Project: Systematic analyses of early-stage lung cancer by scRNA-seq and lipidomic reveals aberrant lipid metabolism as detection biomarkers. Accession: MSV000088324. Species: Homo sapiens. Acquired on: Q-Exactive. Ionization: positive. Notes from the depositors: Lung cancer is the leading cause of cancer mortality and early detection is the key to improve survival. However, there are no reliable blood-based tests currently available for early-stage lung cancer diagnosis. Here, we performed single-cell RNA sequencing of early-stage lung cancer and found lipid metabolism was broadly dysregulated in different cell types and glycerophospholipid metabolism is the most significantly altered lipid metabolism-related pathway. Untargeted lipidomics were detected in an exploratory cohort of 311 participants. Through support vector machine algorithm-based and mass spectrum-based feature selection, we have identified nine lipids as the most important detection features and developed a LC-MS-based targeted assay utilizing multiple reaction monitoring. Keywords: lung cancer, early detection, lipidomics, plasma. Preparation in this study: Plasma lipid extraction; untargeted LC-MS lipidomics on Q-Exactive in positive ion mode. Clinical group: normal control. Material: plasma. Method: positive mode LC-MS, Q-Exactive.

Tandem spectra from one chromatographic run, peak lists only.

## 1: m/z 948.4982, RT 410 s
Abundant [over 50%]: m/z 184.074
Less abundant [10 to 50%]: m/z 948.487, 125.001, 86.097
Low abundance [up to 10%]: m/z 693.507, 691.493, 185.077, 91.933

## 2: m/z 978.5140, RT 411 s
Abundant [over 50%]: m/z 184.074
Less abundant [10 to 50%]: m/z 978.503, 643.296, 125.000, 86.097
Low abundance [up to 10%]: m/z 942.533, 686.505, 685.501, 198.090, 185.078, 71.074

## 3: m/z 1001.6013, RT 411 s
Abundant [over 50%]: m/z 643.294, 184.074
Less abundant [10 to 50%]: m/z 644.298, 86.097
Low abundance [up to 10%]: m/z 125.000, 91.930

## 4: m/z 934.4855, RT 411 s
Abundant [over 50%]: m/z 184.074
Less abundant [10 to 50%]: m/z 934.489, 125.000, 86.097
Low abundance [up to 10%]: m/z 898.512, 312.364, 185.078, 91.929

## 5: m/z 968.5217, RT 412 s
Abundant [over 50%]: m/z 184.074
Less abundant [10 to 50%]: m/z 125.000, 86.097
Low abundance [up to 10%]: m/z 968.520, 260.174, 259.170, 185.078

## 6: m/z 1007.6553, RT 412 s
Abundant [over 50%]: m/z 184.074
Less abundant [10 to 50%]: m/z 125.000, 86.097
Low abundance [up to 10%]: m/z 185.078, 91.933

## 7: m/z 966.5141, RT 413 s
Abundant [over 50%]: m/z 184.074
Less abundant [10 to 50%]: m/z 259.170, 125.000, 86.097
Low abundance [up to 10%]: m/z 966.520, 930.545, 260.173, 219.175, 219.102, 203.107, 185.077

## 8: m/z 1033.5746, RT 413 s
Abundant [over 50%]: m/z 184.074
Less abundant [10 to 50%]: m/z 643.294, 413.268, 125.001, 86.097
Low abundance [up to 10%]: m/z 644.300, 185.078, 91.928

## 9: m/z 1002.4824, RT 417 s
Abundant [over 50%]: m/z 184.074
Less abundant [10 to 50%]: m/z 1002.476, 125.000, 86.097
Low abundance [up to 10%]: m/z 198.090, 185.078, 104.108, 98.985, 91.929

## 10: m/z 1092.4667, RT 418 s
Abundant [over 50%]: m/z 184.074
Less abundant [10 to 50%]: m/z 1092.475, 125.000, 86.097
Low abundance [up to 10%]: m/z 1056.477, 198.090, 185.077

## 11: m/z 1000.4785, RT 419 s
Abundant [over 50%]: m/z 184.074
Less abundant [10 to 50%]: m/z 1000.476, 125.000, 86.097
Low abundance [up to 10%]: m/z 198.090, 185.077, 91.934, 71.074

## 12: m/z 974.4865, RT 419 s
Abundant [over 50%]: m/z 184.074
Less abundant [10 to 50%]: m/z 974.495, 125.000, 86.097
Low abundance [up to 10%]: m/z 185.078, 91.928, 71.074

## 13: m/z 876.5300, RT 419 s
Abundant [over 50%]: m/z 184.074
Less abundant [10 to 50%]: m/z 876.527, 125.001, 86.097
Low abundance [up to 10%]: m/z 185.077, 91.930

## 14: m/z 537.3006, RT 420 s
Abundant [over 50%]: m/z 537.301, 59.061
Less abundant [10 to 50%]: m/z 501.324
Low abundance [up to 10%]: m/z 502.327, 465.349, 91.932

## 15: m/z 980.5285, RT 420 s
Abundant [over 50%]: m/z 184.074
Less abundant [10 to 50%]: m/z 125.001, 86.097
Low abundance [up to 10%]: m/z 980.524, 944.531, 185.078, 91.933

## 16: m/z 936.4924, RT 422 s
Abundant [over 50%]: m/z 184.074
Less abundant [10 to 50%]: m/z 936.495, 125.000, 86.097
Low abundance [up to 10%]: m/z 185.077, 104.108

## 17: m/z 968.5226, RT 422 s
Abundant [over 50%]: m/z 184.074
Less abundant [10 to 50%]: m/z 125.000, 86.097
Low abundance [up to 10%]: m/z 968.528, 259.170, 185.078

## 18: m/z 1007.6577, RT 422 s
Abundant [over 50%]: m/z 184.074
Less abundant [10 to 50%]: m/z 125.000, 86.097
Low abundance [up to 10%]: m/z 185.077, 163.112, 104.108, 91.933

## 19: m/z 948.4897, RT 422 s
Abundant [over 50%]: m/z 184.074
Less abundant [10 to 50%]: m/z 948.491, 125.000, 86.097
Low abundance [up to 10%]: m/z 185.077

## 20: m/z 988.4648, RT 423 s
Abundant [over 50%]: m/z 184.074
Less abundant [10 to 50%]: m/z 988.461, 125.000, 86.097
Low abundance [up to 10%]: m/z 185.078, 104.108, 91.934, 91.928

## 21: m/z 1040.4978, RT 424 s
Abundant [over 50%]: m/z 184.074
Less abundant [10 to 50%]: m/z 1040.499, 125.000, 86.097
Low abundance [up to 10%]: m/z 1004.513, 185.078, 98.985, 91.931

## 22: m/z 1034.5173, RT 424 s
Abundant [over 50%]: m/z 184.074
Less abundant [10 to 50%]: m/z 1034.503, 125.000, 86.097
Low abundance [up to 10%]: m/z 185.078

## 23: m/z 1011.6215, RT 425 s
Abundant [over 50%]: m/z 1011.621, 184.074
Less abundant [10 to 50%]: m/z 219.175, 125.000, 86.097
Low abundance [up to 10%]: m/z 198.090, 185.078

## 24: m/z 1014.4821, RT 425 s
Abundant [over 50%]: m/z 184.074
Less abundant [10 to 50%]: m/z 1014.469, 125.000, 86.097
Low abundance [up to 10%]: m/z 198.089, 185.077

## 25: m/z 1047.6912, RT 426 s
Abundant [over 50%]: m/z 184.074
Less abundant [10 to 50%]: m/z 125.000, 86.097
Low abundance [up to 10%]: m/z 185.078

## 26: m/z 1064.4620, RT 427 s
Abundant [over 50%]: m/z 184.074
Less abundant [10 to 50%]: m/z 1064.458, 125.001, 86.097
Low abundance [up to 10%]: m/z 185.078, 98.985, 91.930

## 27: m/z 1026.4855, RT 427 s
Abundant [over 50%]: m/z 184.074
Less abundant [10 to 50%]: m/z 1026.482, 125.001, 86.097
Low abundance [up to 10%]: m/z 990.498

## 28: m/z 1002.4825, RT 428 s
Abundant [over 50%]: m/z 184.074
Less abundant [10 to 50%]: m/z 1002.477, 125.000, 86.097
Low abundance [up to 10%]: m/z 198.090, 185.078

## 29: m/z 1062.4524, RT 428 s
Abundant [over 50%]: m/z 184.074
Less abundant [10 to 50%]: m/z 1062.458, 125.001, 86.097
Low abundance [up to 10%]: m/z 1026.466, 185.078, 104.108

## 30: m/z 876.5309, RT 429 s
Abundant [over 50%]: m/z 184.074
Less abundant [10 to 50%]: m/z 876.530, 125.000, 86.097
Low abundance [up to 10%]: m/z 185.078

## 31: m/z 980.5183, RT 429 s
Abundant [over 50%]: m/z 184.074
Less abundant [10 to 50%]: m/z 980.518, 259.170, 125.000, 86.097
Low abundance [up to 10%]: m/z 185.078, 91.933

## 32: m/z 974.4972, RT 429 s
Abundant [over 50%]: m/z 184.074
Less abundant [10 to 50%]: m/z 974.493, 125.001, 86.097
Low abundance [up to 10%]: m/z 185.078, 91.930

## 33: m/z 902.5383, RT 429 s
Abundant [over 50%]: m/z 184.074
Less abundant [10 to 50%]: m/z 125.000, 86.097
Low abundance [up to 10%]: m/z 902.541, 866.554, 185.078, 91.932

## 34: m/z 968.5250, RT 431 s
Abundant [over 50%]: m/z 184.074
Less abundant [10 to 50%]: m/z 125.000, 86.097
Low abundance [up to 10%]: m/z 968.530, 259.170, 185.078

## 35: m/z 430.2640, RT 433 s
Abundant [over 50%]: m/z 358.309
Less abundant [10 to 50%]: m/z 430.264, 359.314, 165.091, 59.061
Low abundance [up to 10%]: m/z 394.285, 358.265, 158.965, 91.929, 90.977, 85.065

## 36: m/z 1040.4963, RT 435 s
Abundant [over 50%]: m/z 184.074
Less abundant [10 to 50%]: m/z 1040.500, 125.000, 86.097
Low abundance [up to 10%]: m/z 1004.506, 198.090, 185.078, 98.985

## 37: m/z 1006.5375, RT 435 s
Abundant [over 50%]: m/z 184.074
Less abundant [10 to 50%]: m/z 125.000, 86.097
Low abundance [up to 10%]: m/z 970.572, 198.090, 185.078

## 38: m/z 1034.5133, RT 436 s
Abundant [over 50%]: m/z 184.074
Less abundant [10 to 50%]: m/z 1034.499, 125.000, 86.097
Low abundance [up to 10%]: m/z 185.077, 91.929

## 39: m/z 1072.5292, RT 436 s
Abundant [over 50%]: m/z 184.074
Less abundant [10 to 50%]: m/z 1072.533, 125.000, 86.097
Low abundance [up to 10%]: m/z 1036.555, 198.090, 185.078, 98.985

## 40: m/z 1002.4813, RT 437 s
Abundant [over 50%]: m/z 184.074
Less abundant [10 to 50%]: m/z 1002.479, 125.000, 86.097
Low abundance [up to 10%]: m/z 198.090, 185.077, 91.928

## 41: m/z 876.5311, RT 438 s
Abundant [over 50%]: m/z 184.074
Less abundant [10 to 50%]: m/z 876.532, 125.001, 86.097
Low abundance [up to 10%]: m/z 185.077, 91.931

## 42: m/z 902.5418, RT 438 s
Abundant [over 50%]: m/z 184.074
Less abundant [10 to 50%]: m/z 125.000, 86.097
Low abundance [up to 10%]: m/z 902.546, 185.078

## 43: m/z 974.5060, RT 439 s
Abundant [over 50%]: m/z 184.074
Less abundant [10 to 50%]: m/z 974.500, 125.001, 86.097
Low abundance [up to 10%]: m/z 938.527, 185.078

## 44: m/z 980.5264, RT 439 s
Abundant [over 50%]: m/z 184.074
Less abundant [10 to 50%]: m/z 125.000, 86.097
Low abundance [up to 10%]: m/z 980.520, 944.532, 185.077

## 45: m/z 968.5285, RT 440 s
Abundant [over 50%]: m/z 184.074
Less abundant [10 to 50%]: m/z 968.534, 125.000, 86.097
Low abundance [up to 10%]: m/z 185.078, 91.931

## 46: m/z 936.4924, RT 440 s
Abundant [over 50%]: m/z 184.074
Less abundant [10 to 50%]: m/z 936.494, 125.000, 86.097
Low abundance [up to 10%]: m/z 185.078

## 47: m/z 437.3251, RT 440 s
Abundant [over 50%]: m/z 437.325, 102.128
Low abundance [up to 10%]: m/z 91.933, 60.082

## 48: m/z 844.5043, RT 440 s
Abundant [over 50%]: m/z 184.074
Less abundant [10 to 50%]: m/z 844.501, 125.001, 86.097

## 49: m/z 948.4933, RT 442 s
Abundant [over 50%]: m/z 184.074
Less abundant [10 to 50%]: m/z 948.497, 125.000, 86.097
Low abundance [up to 10%]: m/z 185.078, 91.933

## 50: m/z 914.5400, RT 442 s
Abundant [over 50%]: m/z 184.074
Less abundant [10 to 50%]: m/z 125.000, 86.097
Low abundance [up to 10%]: m/z 185.077

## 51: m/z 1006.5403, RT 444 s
Abundant [over 50%]: m/z 184.074
Less abundant [10 to 50%]: m/z 125.000, 86.097
Low abundance [up to 10%]: m/z 1006.553, 970.558, 185.078

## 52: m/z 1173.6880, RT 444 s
Abundant [over 50%]: m/z 1173.689
Less abundant [10 to 50%]: m/z 184.074
Low abundance [up to 10%]: m/z 1146.691, 1145.681, 910.512, 909.509, 895.475, 734.095, 259.171, 219.176, 198.091, 125.001, 91.930, 86.097

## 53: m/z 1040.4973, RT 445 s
Abundant [over 50%]: m/z 184.074
Less abundant [10 to 50%]: m/z 1040.501, 125.000, 86.097
Low abundance [up to 10%]: m/z 1004.525, 198.089, 185.077, 91.932

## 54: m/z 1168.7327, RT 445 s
Abundant [over 50%]: m/z 259.170
Less abundant [10 to 50%]: m/z 260.173, 203.107, 184.074
Low abundance [up to 10%]: m/z 703.276, 219.175, 219.102, 188.085, 163.039, 91.930

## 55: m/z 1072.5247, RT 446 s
Abundant [over 50%]: m/z 184.074
Less abundant [10 to 50%]: m/z 1072.534, 125.000, 86.097
Low abundance [up to 10%]: m/z 1036.555, 198.089, 185.077, 98.985, 91.933

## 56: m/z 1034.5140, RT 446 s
Abundant [over 50%]: m/z 184.074
Less abundant [10 to 50%]: m/z 1034.512, 125.000, 86.097
Low abundance [up to 10%]: m/z 185.078, 91.933

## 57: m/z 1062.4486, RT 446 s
Abundant [over 50%]: m/z 184.074
Less abundant [10 to 50%]: m/z 1062.455, 125.000, 86.097
Low abundance [up to 10%]: m/z 1026.471, 1004.515, 185.078

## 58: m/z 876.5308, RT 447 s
Abundant [over 50%]: m/z 184.074
Less abundant [10 to 50%]: m/z 876.530, 125.000, 86.097
Low abundance [up to 10%]: m/z 185.078

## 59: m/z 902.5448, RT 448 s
Abundant [over 50%]: m/z 184.074
Less abundant [10 to 50%]: m/z 125.000, 86.097
Low abundance [up to 10%]: m/z 902.542, 185.078, 91.932

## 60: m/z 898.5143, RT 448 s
Abundant [over 50%]: m/z 643.493, 184.074
Less abundant [10 to 50%]: m/z 898.513, 644.494, 146.982, 125.000, 91.931, 86.097
Low abundance [up to 10%]: m/z 839.430, 611.464, 71.074
